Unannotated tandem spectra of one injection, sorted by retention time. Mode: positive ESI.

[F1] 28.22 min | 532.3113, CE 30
138.823=47 88.112=100 59.060=62

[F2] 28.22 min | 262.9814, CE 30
214.014=19 191.493=19 123.081=22 104.992=100 97.603=18 68.601=19

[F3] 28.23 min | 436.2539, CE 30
309.986=52 308.907=49 115.844=53 99.044=100 97.065=94 74.096=88

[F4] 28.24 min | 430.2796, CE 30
306.253=33 198.453=36 177.756=34 145.786=34 121.386=36 102.128=35 88.112=100 50.241=34

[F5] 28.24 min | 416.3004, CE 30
312.105=59 310.739=59 88.112=100 60.012=58

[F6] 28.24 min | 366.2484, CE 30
141.499=69 134.015=76 110.693=69 104.961=65 77.128=100 55.754=71

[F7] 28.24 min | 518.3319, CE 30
442.367=69 282.124=77 123.081=84 88.112=100 74.096=78 56.983=81

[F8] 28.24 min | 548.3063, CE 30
466.473=46 462.425=43 460.453=50 349.798=45 255.292=46 164.912=47 129.084=54 88.112=100 59.060=48

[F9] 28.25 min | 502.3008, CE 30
401.316=44 271.757=42 253.717=47 97.065=59 88.112=100 84.883=50 82.060=51 59.060=65

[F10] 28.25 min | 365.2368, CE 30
250.636=74 101.097=75 78.472=74 60.332=74 59.060=100

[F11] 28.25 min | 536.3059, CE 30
389.008=95 123.080=87 113.059=74 110.131=100 63.965=86

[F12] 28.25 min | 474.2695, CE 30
395.181=36 254.760=37 143.921=36 123.081=47 88.112=100 77.965=36 59.060=57

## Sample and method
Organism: Caenorhabditis elegans
Mass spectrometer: Thermo Orbitrap ID-X Tribrid
Study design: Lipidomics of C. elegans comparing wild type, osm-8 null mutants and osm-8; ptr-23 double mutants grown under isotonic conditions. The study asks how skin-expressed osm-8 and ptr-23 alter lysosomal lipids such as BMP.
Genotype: osm-8(dr170) mutant
Method: positive mode lipidomics, C18
Time: day 1 adult
Medium: NGM plates with OP50, 51 mM NaCl
Material: whole worms (day 1 adults)
Title: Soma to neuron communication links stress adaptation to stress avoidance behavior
